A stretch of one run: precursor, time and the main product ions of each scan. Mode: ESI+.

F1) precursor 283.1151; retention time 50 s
MAJOR (>10%): 89.060 283.115 | MINOR (<10%): 57.070 81.048 84.081 87.044 95.049 105.070 107.060 121.029 133.086 142.098 151.076 154.086 160.929 164.108 164.920 164.930 205.123 211.831 249.088 266.186

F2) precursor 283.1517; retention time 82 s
MAJOR (>10%): 283.152 | MINOR (<10%): 70.065 83.085 89.060 93.070 97.065 113.060 121.868 160.800 164.920 164.930 199.990 217.045 239.301 265.142

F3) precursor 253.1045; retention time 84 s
MAJOR (>10%): 84.081 87.044 91.888 109.065 151.096 253.104 | MINOR (<10%): 79.981 80.037 92.860 95.059 97.065 107.086 130.927 159.117 182.796 186.912 193.872 206.195 213.061 213.923 219.102 229.928

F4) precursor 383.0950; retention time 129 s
MAJOR (>10%): 86.096 91.889 110.071 383.095 | MINOR (<10%): 70.065 81.007 84.081 102.928 104.950 114.949 134.928 284.939 331.102

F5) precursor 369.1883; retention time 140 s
MAJOR (>10%): 131.071 369.188 | MINOR (<10%): 70.065 84.081 86.097 95.049 95.086 105.859 109.065 113.060 116.071 133.102 140.840 141.091 149.096 171.922 207.138 242.954 301.311 301.751 351.216

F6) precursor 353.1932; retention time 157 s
MAJOR (>10%): 353.193 | MINOR (<10%): 81.070 91.888 93.070 95.085 97.029 99.044 99.080 101.060 109.065 122.156 125.060 125.096 135.081 139.112 143.070 149.096 150.055 151.076 153.091 269.149 335.147

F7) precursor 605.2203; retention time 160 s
MAJOR (>10%): 189.052 605.220 | MINOR (<10%): 63.986 70.066 72.081 89.060 185.042 190.050 193.889 346.927 401.973 415.888 478.697 564.129

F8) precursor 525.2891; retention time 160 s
MAJOR (>10%): 89.060 525.289 | MINOR (<10%): 70.065 80.982 84.001 86.096 87.044 91.064 91.889 133.086 207.074 260.722

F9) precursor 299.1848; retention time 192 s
MAJOR (>10%): 71.050 81.070 83.086 88.076 89.060 95.049 95.086 97.065 99.044 107.086 111.081 123.081 125.060 127.112 137.097 148.076 183.102 223.133 233.079 247.133 265.144 283.155

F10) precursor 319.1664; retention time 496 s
MAJOR (>10%): 184.889 252.876 319.167 | MINOR (<10%): 64.978 90.977 97.065 101.875 182.895 184.980 189.133 213.114 251.302 264.319 278.141 279.121

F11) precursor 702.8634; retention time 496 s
MAJOR (>10%): 90.977 158.964 226.951 362.926 | MINOR (<10%): 91.889 159.967 227.955 294.939 361.344 430.910 461.789 493.530 567.357 585.488

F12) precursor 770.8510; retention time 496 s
MAJOR (>10%): 90.977 158.964 226.951 | MINOR (<10%): 54.987 64.950 91.889 146.031 198.155 227.955 294.939 362.926 363.932 402.286 430.914 719.887

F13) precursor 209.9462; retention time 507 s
MAJOR (>10%): 64.016 80.948 84.960 85.963 86.956 88.953 102.970 117.960 125.986 126.990 143.997 145.001 146.030 149.060 | MINOR (<10%): 86.964 105.034 118.035 128.019 147.031 151.039 151.112 164.040

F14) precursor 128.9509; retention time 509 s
MAJOR (>10%): 77.999 87.004 113.964 | MINOR (<10%): 77.001 84.044 84.081 86.006 88.953 96.009 111.968 112.967
